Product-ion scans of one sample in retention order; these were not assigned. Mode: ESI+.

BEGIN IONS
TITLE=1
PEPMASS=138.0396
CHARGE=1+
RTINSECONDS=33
56.9651 44
81.0701 4
84.9597 100
90.9478 7
100.0243 9
102.9702 16
103.0241 6
109.0647 4
115.0240 27
128.9508 6
133.0346 86
END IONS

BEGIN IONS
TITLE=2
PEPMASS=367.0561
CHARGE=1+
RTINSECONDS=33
57.9059 5
90.9768 28
204.9930 7
216.9488 6
223.0037 8
234.9620 9
247.0161 14
265.0233 9
269.9968 10
270.9948 60
274.1049 8
275.0462 37
291.9812 46
292.9762 100
293.0539 8
320.9719 44
END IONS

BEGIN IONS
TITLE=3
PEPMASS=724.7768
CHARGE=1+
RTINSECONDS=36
96.9218 25
98.9188 10
112.8957 100
114.8931 37
288.7682 7
318.8029 5
320.8004 5
END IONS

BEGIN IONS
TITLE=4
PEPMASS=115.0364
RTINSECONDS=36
61.4508 3
78.3169 2
85.3522 3
115.0365 100
END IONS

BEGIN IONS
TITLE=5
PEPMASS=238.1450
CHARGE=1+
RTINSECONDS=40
131.9503 7
133.9662 10
145.9656 15
149.9611 12
151.9769 12
163.9767 19
164.9845 15
165.9929 6
177.9923 100
189.9925 4
192.0865 7
208.0030 7
END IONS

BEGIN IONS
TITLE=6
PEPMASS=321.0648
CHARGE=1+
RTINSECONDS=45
149.0122 4
172.9525 4
199.0077 15
211.0079 16
228.9796 99
229.0181 100
246.9886 45
END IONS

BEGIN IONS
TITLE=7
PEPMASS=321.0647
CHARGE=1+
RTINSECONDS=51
149.0124 4
172.9519 4
199.0079 15
211.0076 15
228.0229 4
228.9808 54
229.0182 100
246.9805 42
END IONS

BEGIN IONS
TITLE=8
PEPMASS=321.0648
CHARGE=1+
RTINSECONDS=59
149.0121 5
199.0080 14
211.0075 14
228.0234 4
228.9764 29
229.0183 100
246.9789 36
END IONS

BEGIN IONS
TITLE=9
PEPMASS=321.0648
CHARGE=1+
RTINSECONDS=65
149.0124 6
199.0078 14
211.0082 14
228.9757 25
229.0183 100
246.9789 36
END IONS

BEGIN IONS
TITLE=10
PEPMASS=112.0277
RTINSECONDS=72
56.9651 15
75.0097 18
84.0150 100
90.0149 6
93.0202 87
END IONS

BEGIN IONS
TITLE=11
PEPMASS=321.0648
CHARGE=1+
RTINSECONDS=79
149.0119 4
199.0079 17
211.0084 14
228.9687 22
229.0184 100
246.9788 32
END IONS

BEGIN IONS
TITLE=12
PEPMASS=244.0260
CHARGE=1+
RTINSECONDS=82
164.9844 12
202.9999 13
221.0105 100
END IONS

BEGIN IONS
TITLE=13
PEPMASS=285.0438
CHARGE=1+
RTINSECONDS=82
71.0856 4
154.9817 10
164.9846 15
192.9797 8
209.0596 13
211.0081 7
211.0555 24
211.1692 4
221.0101 30
228.0228 4
229.0184 100
235.0752 10
239.0208 21
244.9502 12
247.0746 14
255.0340 80
265.0859 73
267.0350 4
285.0445 37
END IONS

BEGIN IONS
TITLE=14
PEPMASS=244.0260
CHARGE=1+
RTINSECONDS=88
158.9807 5
164.9847 13
173.0923 7
202.9709 4
203.0000 12
221.0106 100
END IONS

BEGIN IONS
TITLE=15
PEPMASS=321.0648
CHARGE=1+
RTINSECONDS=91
199.0082 15
209.0603 8
211.0082 15
221.0106 35
228.9668 17
229.0184 100
246.9783 29
END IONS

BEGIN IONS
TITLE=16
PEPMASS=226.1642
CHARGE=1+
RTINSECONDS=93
108.0449 5
111.0439 6
122.0592 4
126.0547 4
134.0595 4
140.0332 4
143.9195 8
152.9867 15
161.9289 5
162.0551 21
164.0705 4
164.9842 24
170.9973 5
180.0659 24
184.9477 100
197.0128 38
207.0548 15
208.0601 66
209.0130 8
209.1282 6
210.0390 8
223.0754 14
END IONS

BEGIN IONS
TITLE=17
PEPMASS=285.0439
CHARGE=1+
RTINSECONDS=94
57.0703 5
84.0811 4
152.0569 13
164.9849 15
199.0076 4
205.0381 5
211.0079 26
211.0553 22
211.1693 4
221.0110 35
229.0186 100
244.9504 15
255.0341 52
265.0863 33
285.0443 38
END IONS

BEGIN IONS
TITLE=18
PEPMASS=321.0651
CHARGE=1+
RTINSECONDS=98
149.0121 7
199.0088 13
211.0080 14
228.0228 4
228.9697 21
229.0184 100
246.9785 34
END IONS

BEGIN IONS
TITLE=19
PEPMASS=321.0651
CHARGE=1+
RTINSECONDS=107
149.0119 8
199.0078 13
211.0086 13
228.9684 18
229.0184 100
246.9789 35
END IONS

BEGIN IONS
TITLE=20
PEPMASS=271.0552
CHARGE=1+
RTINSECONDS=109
164.9846 5
178.9997 9
233.0115 4
235.0262 100
253.0436 46
254.0292 77
END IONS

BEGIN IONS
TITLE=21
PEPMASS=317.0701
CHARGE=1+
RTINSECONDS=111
187.0078 7
219.0537 21
222.0763 7
225.0236 9
237.0646 22
242.0390 6
243.0342 100
269.0488 7
299.1226 5
317.0712 40
END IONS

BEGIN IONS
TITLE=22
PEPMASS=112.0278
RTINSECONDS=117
56.9651 16
75.0097 14
84.0150 100
90.0148 5
93.0203 72
99.0202 4
END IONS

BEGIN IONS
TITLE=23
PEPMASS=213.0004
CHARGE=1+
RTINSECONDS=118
112.9912 4
131.0015 11
131.9298 60
149.0122 19
149.9404 100
167.9508 5
172.9563 7
END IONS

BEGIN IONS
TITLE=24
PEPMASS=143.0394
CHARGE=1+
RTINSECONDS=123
97.0076 13
97.0649 5
98.0600 15
102.0131 5
102.0219 6
120.0236 100
END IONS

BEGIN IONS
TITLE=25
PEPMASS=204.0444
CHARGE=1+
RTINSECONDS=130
81.0004 6
121.9576 5
133.0079 5
144.1021 5
145.0076 39
151.0181 10
158.1174 11
163.0179 100
181.0286 47
186.0586 22
186.1125 9
END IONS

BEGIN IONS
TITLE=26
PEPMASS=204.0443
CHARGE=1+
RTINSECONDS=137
81.0004 4
121.9577 5
145.0076 33
151.0184 8
163.0179 100
181.0285 47
END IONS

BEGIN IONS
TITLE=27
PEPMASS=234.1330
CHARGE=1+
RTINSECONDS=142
74.0600 21
84.0807 7
86.0599 9
100.0759 11
101.0599 12
112.0756 18
116.0705 12
130.0863 13
132.1016 7
138.0912 7
142.0863 9
148.9895 33
149.0120 7
156.1020 82
164.9845 60
174.1126 66
188.0743 12
192.1230 39
192.9791 41
198.1129 11
216.0680 8
216.1231 100
END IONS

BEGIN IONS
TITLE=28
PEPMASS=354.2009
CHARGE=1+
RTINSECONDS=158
70.0654 3
84.0806 5
87.0440 3
110.0600 2
110.0715 9
114.0550 2
116.0707 2
128.0715 2
130.0865 2
156.0767 12
164.0700 2
268.1544 8
298.0501 6
308.1969 37
308.8987 5
310.2112 2
354.1968 100
END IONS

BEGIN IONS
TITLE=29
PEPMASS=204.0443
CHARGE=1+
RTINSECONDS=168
121.9578 9
133.0076 4
145.0076 31
151.0181 9
163.0180 100
181.0286 47
END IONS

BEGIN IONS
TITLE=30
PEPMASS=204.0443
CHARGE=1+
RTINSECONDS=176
121.9579 12
133.0075 6
139.9819 4
145.0075 38
151.0180 9
163.0180 100
181.0286 45
END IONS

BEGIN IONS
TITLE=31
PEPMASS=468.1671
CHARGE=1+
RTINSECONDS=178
70.0652 10
136.0620 5
148.0431 6
253.0861 5
269.1165 4
281.0817 12
295.0966 11
299.0911 25
313.1068 100
323.0894 4
331.1182 15
337.1061 6
END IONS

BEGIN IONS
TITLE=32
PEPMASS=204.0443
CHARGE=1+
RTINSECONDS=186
121.9579 13
133.0077 5
139.9818 4
145.0076 34
151.0181 10
163.0180 100
181.0286 47
END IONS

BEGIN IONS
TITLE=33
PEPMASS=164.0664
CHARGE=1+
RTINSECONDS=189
82.0138 19
100.0243 100
105.0335 12
115.0865 20
118.0349 33
121.9578 11
123.0400 10
123.9549 9
136.0759 4
141.0506 4
149.0122 10
164.0697 6
END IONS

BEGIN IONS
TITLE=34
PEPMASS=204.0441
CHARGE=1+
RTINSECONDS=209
121.9578 15
133.0075 4
139.9822 4
145.0076 34
151.0181 8
163.0180 100
181.0286 44
END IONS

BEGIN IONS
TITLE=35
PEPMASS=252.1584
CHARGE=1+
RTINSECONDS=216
59.0494 5
81.0700 2
86.0964 3
104.1070 40
115.0872 2
132.1020 8
136.0615 8
149.0122 6
152.1070 3
206.1540 22
234.1488 58
252.1617 100
END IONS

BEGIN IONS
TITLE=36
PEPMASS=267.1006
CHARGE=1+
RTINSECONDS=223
79.0543 5
81.0699 6
95.0492 6
97.0649 5
107.0491 100
111.0441 5
119.0493 6
121.0285 10
121.0650 5
123.0440 9
135.0441 5
145.0649 33
147.0437 20
173.0598 11
207.0809 6
221.0959 55
225.0905 16
231.0818 9
239.1058 15
248.0782 5
249.0904 38
267.0997 51
END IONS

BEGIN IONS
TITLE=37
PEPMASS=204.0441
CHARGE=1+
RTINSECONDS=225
121.9579 18
133.0076 4
139.9819 6
145.0076 33
151.0182 9
163.0180 100
181.0287 43
END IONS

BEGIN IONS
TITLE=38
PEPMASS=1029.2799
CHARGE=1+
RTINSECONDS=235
325.0739 12
343.0847 22
369.0641 78
387.0745 100
410.0906 9
END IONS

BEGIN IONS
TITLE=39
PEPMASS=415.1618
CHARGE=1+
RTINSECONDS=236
227.0586 12
245.0695 100
263.0799 70
268.0859 9
415.1623 7
END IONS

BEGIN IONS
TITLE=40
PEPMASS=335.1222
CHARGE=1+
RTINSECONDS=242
69.0700 95
95.0853 5
97.0649 20
124.0758 8
138.0554 5
140.0699 4
150.0550 100
166.0499 17
174.1276 10
190.1227 13
194.0452 4
200.1066 4
202.1225 12
218.1177 52
228.1015 21
246.1117 38
287.1018 9
289.1173 10
299.1022 10
317.1124 32
317.1721 4
335.1173 69
END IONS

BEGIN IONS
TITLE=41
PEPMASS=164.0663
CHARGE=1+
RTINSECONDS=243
82.0138 19
100.0243 100
105.0334 8
115.0866 24
118.0349 31
121.9578 8
123.0400 13
123.9547 6
141.0507 5
149.0121 12
END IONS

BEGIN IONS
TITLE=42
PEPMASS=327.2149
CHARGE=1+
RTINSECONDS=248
57.0339 17
67.0544 10
81.0699 15
95.0855 15
99.0805 18
107.0491 14
107.0855 14
109.0650 20
109.1012 15
119.0854 13
123.0801 19
125.0961 20
131.0855 14
145.1015 12
149.0960 11
173.1323 10
201.1269 11
219.1379 46
237.1478 23
273.1844 49
291.1950 99
327.2135 100
END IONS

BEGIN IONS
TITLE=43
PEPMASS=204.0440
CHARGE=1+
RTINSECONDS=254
121.9578 27
133.0075 4
139.9689 5
139.9820 6
145.0076 34
151.0181 8
163.0181 100
181.0286 44
END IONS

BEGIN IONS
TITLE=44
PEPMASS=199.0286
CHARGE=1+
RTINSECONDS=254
74.0965 13
97.0076 10
100.0759 4
106.9919 48
115.9641 12
125.0026 100
130.0079 4
148.0189 6
158.0029 81
176.0134 28
END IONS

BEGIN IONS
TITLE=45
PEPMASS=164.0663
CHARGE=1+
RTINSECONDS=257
82.0137 19
100.0243 100
105.0334 7
115.0866 18
118.0349 32
121.9579 8
123.0401 12
123.9547 6
141.0508 6
149.0122 9
END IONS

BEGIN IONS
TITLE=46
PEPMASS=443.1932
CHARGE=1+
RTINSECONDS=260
241.0740 13
259.0851 100
277.0956 82
282.1008 8
443.1951 7
END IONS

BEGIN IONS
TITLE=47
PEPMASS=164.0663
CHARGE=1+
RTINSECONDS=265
82.0137 20
100.0243 100
105.0335 8
115.0866 15
118.0349 34
121.9579 8
123.0401 13
123.9547 5
141.0507 4
149.0121 8
END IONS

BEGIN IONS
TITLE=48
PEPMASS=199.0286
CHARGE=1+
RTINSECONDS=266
74.0964 16
97.0077 11
106.9919 51
115.9641 17
125.0025 100
128.9508 4
130.0079 6
133.9747 4
148.0186 6
158.0029 92
176.0134 29
END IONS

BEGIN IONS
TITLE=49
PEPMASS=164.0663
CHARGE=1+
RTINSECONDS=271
82.0138 19
100.0243 100
105.0335 7
115.0866 20
118.0349 32
121.9579 9
123.0401 13
123.9549 5
131.0017 4
141.0506 4
149.0121 11
END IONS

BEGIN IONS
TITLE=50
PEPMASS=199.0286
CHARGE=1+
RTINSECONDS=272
74.0964 14
97.0076 10
100.0756 4
106.9919 58
115.9641 18
125.0025 100
128.9506 5
130.0079 5
133.9745 5
148.0184 7
158.0029 92
176.0134 34
END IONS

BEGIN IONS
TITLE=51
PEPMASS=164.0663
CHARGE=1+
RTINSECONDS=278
82.0137 20
100.0242 100
105.0335 7
115.0865 15
118.0348 32
121.9578 7
123.0401 14
123.9547 5
141.0508 6
149.0120 7
END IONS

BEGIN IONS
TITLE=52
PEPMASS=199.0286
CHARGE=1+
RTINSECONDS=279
74.0964 11
97.0076 10
106.9919 56
115.9641 18
125.0025 100
128.9506 5
130.0077 5
133.9749 5
148.0183 6
158.0028 82
176.0135 33
END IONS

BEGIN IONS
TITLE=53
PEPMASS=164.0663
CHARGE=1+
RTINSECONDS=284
82.0137 21
100.0242 100
105.0334 9
115.0866 19
118.0348 32
121.9578 7
123.0401 14
123.9549 5
141.0506 5
149.0120 8
END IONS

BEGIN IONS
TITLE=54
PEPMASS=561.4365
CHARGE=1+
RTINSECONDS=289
198.1850 31
234.1487 96
311.2688 100
403.3055 7
421.3158 16
431.3264 72
561.4348 52
END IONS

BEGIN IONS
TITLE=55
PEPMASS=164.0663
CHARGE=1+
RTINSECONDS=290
82.0137 19
100.0242 100
105.0334 7
115.0866 19
118.0348 32
121.9578 7
123.0402 14
123.9547 4
141.0506 5
149.0120 9
END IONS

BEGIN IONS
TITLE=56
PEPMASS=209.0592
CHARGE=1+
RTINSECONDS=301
84.9597 100
102.9703 14
120.9809 5
123.0231 14
125.9534 6
125.9862 31
133.0077 6
135.0231 48
143.9968 28
149.0597 7
153.0337 18
161.0387 6
173.0388 28
191.0494 5
209.0599 76
END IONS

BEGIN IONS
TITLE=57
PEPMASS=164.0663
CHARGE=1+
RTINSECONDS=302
82.0137 20
100.0242 100
105.0335 7
115.0866 14
118.0348 36
121.9578 7
123.0402 15
123.9547 6
141.0507 6
149.0122 7
END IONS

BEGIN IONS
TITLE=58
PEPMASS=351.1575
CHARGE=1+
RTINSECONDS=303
269.1055 18
287.1160 89
305.1267 100
310.1319 7
328.1430 8
333.2035 6
END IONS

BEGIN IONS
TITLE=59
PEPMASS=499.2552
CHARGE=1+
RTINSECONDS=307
269.1057 12
287.1163 86
305.1268 100
310.1302 8
328.1434 7
499.2611 7
END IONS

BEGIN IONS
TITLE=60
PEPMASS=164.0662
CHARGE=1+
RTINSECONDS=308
82.0137 20
100.0243 100
105.0335 8
115.0866 18
118.0349 32
121.9578 6
123.0401 14
123.9548 5
131.0014 4
141.0507 5
149.0121 9
END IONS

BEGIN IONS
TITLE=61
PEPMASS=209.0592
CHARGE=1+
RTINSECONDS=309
84.9597 100
102.9702 16
117.9592 5
123.0232 12
125.9537 6
125.9863 34
133.0074 4
135.0231 46
143.9968 28
149.0600 7
153.0338 16
161.0390 5
173.0388 26
191.0499 5
209.0598 59
END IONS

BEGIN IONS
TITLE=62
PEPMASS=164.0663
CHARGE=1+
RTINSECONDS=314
82.0137 22
100.0242 100
105.0334 6
115.0866 26
118.0348 34
121.9578 6
123.0402 15
123.9548 5
131.0016 5
141.0508 6
149.0121 13
END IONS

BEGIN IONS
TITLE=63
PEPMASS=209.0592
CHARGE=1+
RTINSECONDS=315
84.9597 100
102.9702 15
117.9595 6
123.0232 9
125.9535 5
125.9862 31
133.0074 5
135.0231 39
143.9967 28
149.0596 6
153.0337 13
161.0388 4
173.0389 23
191.0495 4
209.0599 49
END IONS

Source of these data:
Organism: Equus quagga boehmi
Instrument: Q Exactive
Preparation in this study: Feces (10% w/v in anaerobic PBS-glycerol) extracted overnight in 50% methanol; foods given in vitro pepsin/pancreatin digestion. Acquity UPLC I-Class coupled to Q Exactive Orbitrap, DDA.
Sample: extract: 50% methanol; method: LC-MS/MS, Q Exactive, DDA; material: feces
Dataset: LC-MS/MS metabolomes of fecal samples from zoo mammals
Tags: Feces
